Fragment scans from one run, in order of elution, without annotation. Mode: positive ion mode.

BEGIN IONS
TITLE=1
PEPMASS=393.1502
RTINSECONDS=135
393.148 999
216.087 588
300.108 373
240.087 330
217.089 107
375.136 107
301.112 80
204.092 72
361.119 71
241.095 62
369.015 57
246.099 52
268.085 43
329.659 43
226.069 42
348.717 42
237.073 39
343.110 39
176.053 37
333.058 35
225.060 34
231.136 34
END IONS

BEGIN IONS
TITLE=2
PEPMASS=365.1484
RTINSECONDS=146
218.002 999
235.129 643
233.091 625
262.975 589
270.024 589
356.177 589
268.232 553
295.957 553
177.024 535
322.101 518
161.043 482
362.057 482
209.058 464
352.072 446
170.100 428
174.036 357
343.117 357
215.063 339
254.078 339
340.842 339
128.127 321
243.102 321
END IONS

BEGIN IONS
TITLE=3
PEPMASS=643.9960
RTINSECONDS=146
225.083 999
430.138 999
446.929 971
637.988 971
228.978 942
602.032 913
149.066 885
206.026 885
517.596 885
583.260 885
231.069 856
334.098 856
641.214 856
422.005 828
399.238 742
173.955 713
304.358 713
523.603 713
605.101 713
601.347 685
641.506 685
178.999 657
END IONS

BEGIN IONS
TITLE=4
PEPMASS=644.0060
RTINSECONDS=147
644.009 999
184.057 99
360.142 81
559.154 71
324.103 68
534.546 66
383.031 63
201.140 61
314.865 61
370.991 61
582.128 61
641.006 61
396.965 58
457.549 58
571.990 58
262.881 56
323.941 56
386.897 56
373.081 53
427.410 53
457.474 51
519.996 51
END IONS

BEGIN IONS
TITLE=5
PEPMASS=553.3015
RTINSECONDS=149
553.302 999
267.066 77
337.097 67
268.071 59
371.103 56
530.193 47
384.218 43
470.980 43
437.206 42
118.089 41
248.916 39
550.305 39
242.084 38
391.075 38
112.111 37
412.027 37
469.065 37
249.072 34
375.942 34
435.106 34
479.558 34
483.375 34
END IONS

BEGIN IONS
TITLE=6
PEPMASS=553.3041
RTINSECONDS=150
553.297 999
337.106 242
424.491 151
300.903 142
470.995 124
437.219 118
214.136 98
464.909 98
118.084 89
486.590 89
537.273 89
285.020 86
204.970 83
149.124 77
156.010 77
287.063 77
296.156 77
324.125 77
540.009 77
189.070 74
129.136 71
351.161 71
END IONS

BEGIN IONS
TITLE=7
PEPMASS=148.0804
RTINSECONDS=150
105.035 999
113.030 347
134.024 347
99.866 326
90.945 315
87.019 284
95.048 252
130.007 179
END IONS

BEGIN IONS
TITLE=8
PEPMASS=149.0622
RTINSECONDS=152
149.060 999
105.032 117
138.045 40
127.037 34
104.006 25
139.938 23
END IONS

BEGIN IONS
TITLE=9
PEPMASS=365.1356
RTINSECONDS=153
167.108 999
332.864 968
82.987 937
177.110 937
105.033 905
241.891 905
356.095 843
158.906 812
201.088 812
97.029 780
97.993 780
363.199 780
195.081 749
207.068 749
230.150 749
241.084 749
165.044 718
345.149 718
213.125 687
300.166 656
334.111 656
278.987 624
END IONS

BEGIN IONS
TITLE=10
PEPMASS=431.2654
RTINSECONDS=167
431.270 999
307.187 380
180.101 175
221.131 175
249.069 145
308.189 138
390.077 135
128.056 118
206.181 114
267.057 114
195.017 111
224.082 111
220.030 108
274.160 104
388.398 104
319.057 101
177.061 98
178.056 94
192.897 94
305.135 94
408.819 94
203.058 91
END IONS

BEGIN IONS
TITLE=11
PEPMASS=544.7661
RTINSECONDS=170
535.763 999
536.262 785
536.766 200
431.328 181
337.101 123
273.298 121
146.062 110
150.070 110
535.581 107
241.095 102
115.042 96
91.041 93
400.092 93
493.857 91
250.982 88
243.177 85
500.169 82
121.064 80
285.060 77
334.969 77
535.811 77
135.039 74
END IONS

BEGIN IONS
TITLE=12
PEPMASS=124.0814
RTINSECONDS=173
84.961 999
110.023 393
END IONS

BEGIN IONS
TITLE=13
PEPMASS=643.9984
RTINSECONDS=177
329.171 999
578.195 956
623.791 956
327.998 825
216.151 804
377.140 804
403.982 804
513.571 804
533.982 760
192.093 717
199.113 717
217.068 695
409.141 695
382.908 673
468.165 673
590.956 673
289.067 630
524.104 630
175.072 608
351.809 586
443.042 586
602.022 565
END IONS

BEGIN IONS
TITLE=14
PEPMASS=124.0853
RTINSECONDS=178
124.087 999
107.062 55
84.957 42
END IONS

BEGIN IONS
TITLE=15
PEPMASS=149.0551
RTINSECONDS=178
149.059 999
105.034 188
139.003 41
88.016 40
128.018 38
135.045 38
129.141 30
131.997 30
125.038 27
130.090 27
END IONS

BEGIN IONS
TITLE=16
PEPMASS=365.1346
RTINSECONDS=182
365.138 999
266.015 99
228.071 94
307.129 85
340.407 78
240.082 71
105.008 69
169.976 69
234.035 67
357.248 67
119.017 64
315.049 64
105.028 60
222.107 60
295.065 60
363.165 60
225.024 58
281.092 58
224.796 55
250.026 55
273.923 55
322.227 51
END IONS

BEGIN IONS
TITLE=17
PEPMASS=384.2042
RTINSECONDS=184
260.128 999
384.200 435
133.086 257
187.101 163
220.131 121
303.171 106
122.022 97
319.083 94
200.998 91
254.052 91
262.183 87
263.101 87
159.070 85
200.107 85
260.959 85
166.088 78
184.087 78
197.072 78
215.081 78
357.224 78
188.119 75
359.258 75
END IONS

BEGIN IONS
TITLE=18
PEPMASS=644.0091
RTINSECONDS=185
644.016 999
448.027 147
622.029 118
161.057 115
452.205 115
462.081 112
628.362 109
270.068 99
337.110 99
488.079 99
203.089 96
241.048 96
515.583 93
511.477 86
536.435 86
552.525 86
345.125 83
301.096 80
337.046 77
395.170 77
505.522 77
535.111 77
END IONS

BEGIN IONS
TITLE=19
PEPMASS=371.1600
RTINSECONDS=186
371.162 999
342.823 88
156.079 84
346.238 84
287.999 78
247.096 76
362.848 74
251.922 72
338.778 72
319.084 70
120.980 66
297.090 66
359.016 62
323.337 60
341.663 56
171.947 54
289.130 54
99.044 52
253.126 52
359.110 50
206.924 48
250.912 48
END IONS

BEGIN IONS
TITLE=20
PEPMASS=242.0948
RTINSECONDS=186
242.094 999
137.059 336
222.069 133
160.033 127
213.080 120
202.948 107
97.105 100
227.007 97
146.031 93
169.119 93
167.071 90
196.955 90
167.036 87
237.033 87
125.096 80
182.068 80
197.017 80
237.130 73
203.039 63
217.969 63
200.026 60
203.013 60
END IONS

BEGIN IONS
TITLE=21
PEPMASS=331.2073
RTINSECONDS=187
331.211 999
149.059 770
329.196 88
150.064 87
105.033 49
307.185 36
310.882 32
311.135 32
183.033 31
258.952 30
218.108 29
212.921 28
310.007 28
167.067 26
168.146 26
251.070 26
289.052 26
302.018 25
313.129 25
232.978 24
263.064 24
284.223 22
END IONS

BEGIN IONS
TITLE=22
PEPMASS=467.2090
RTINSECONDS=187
467.216 999
465.271 125
423.135 92
390.150 77
299.926 75
275.203 72
293.132 72
408.503 70
452.186 70
316.817 66
365.179 66
231.012 64
424.936 64
178.997 61
220.095 61
418.188 61
125.096 59
275.066 59
456.066 55
147.042 53
159.943 53
318.063 53
END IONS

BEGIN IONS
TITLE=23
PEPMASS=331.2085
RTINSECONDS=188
331.209 999
149.060 526
329.189 91
150.062 50
105.033 30
329.144 26
155.035 21
207.118 21
228.106 21
291.143 21
201.007 21
81.068 20
156.104 20
84.079 19
311.258 19
218.123 18
312.211 18
136.075 17
175.008 17
193.095 17
247.076 17
258.148 17
END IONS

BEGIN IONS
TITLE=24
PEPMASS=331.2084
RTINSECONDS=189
331.209 999
149.060 447
150.064 83
329.192 41
285.165 24
149.016 24
134.016 22
219.096 20
291.816 20
177.011 19
306.899 19
184.091 18
149.105 17
194.976 16
280.005 16
140.999 16
259.204 16
113.087 15
175.123 15
86.095 15
153.088 15
208.022 15
END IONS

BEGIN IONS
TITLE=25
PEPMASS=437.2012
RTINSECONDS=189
437.204 999
420.144 649
378.094 348
295.030 105
399.083 102
421.159 99
379.194 94
275.039 91
97.031 83
199.126 83
293.095 83
224.901 80
413.720 80
291.074 77
365.900 77
379.102 77
156.072 75
233.115 75
236.933 75
258.911 72
419.182 72
116.067 69
END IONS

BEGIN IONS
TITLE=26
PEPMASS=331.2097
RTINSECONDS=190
331.213 999
149.061 589
329.193 77
150.061 68
285.177 65
266.941 41
236.052 39
197.003 38
127.019 35
154.002 35
226.036 32
259.033 32
163.075 31
248.913 31
254.956 31
301.162 31
311.137 31
314.175 29
192.908 28
193.938 28
228.124 28
136.070 27
END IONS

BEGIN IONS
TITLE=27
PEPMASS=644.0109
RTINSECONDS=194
644.009 999
476.019 114
416.150 98
559.677 91
630.948 91
291.034 80
321.165 73
385.912 73
502.274 73
394.210 71
215.027 66
253.122 64
504.812 64
610.969 64
153.100 62
166.066 62
528.066 62
263.079 59
537.478 59
275.086 57
521.964 57
584.992 57
END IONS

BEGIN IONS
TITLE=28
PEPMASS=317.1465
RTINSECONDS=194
149.059 999
194.079 391
148.076 195
105.036 159
266.076 93
150.065 86
137.033 84
183.091 82
197.022 80
186.930 73
313.109 73
265.077 71
295.017 66
293.093 64
136.076 60
206.030 60
297.003 57
271.146 55
176.110 51
120.079 49
188.069 49
262.925 49
END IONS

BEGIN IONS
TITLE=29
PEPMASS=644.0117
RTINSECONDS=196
644.011 999
323.950 129
623.303 122
167.899 119
463.960 115
285.017 109
323.999 109
134.035 102
404.082 102
220.966 99
412.005 99
419.221 99
91.054 96
337.099 96
297.103 92
572.243 92
625.263 92
201.101 89
452.180 89
506.353 89
287.949 86
440.708 86
END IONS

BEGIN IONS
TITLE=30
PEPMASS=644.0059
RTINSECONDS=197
644.013 999
116.072 102
357.117 91
530.981 91
391.894 83
277.029 80
149.058 77
415.488 77
422.878 77
595.755 77
214.115 75
261.158 75
321.037 75
353.340 75
127.039 72
383.094 72
317.057 69
330.065 69
341.145 69
355.025 69
164.085 66
281.075 66
END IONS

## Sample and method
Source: Homo sapiens
Mass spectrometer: impact
Extract: ethanol-water (9:1)
Method: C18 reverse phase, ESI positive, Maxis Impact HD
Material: feces
Clinical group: healthy
Time: day 0
Dataset: Malawi Legume Study
Keywords: Stool, metabolomics
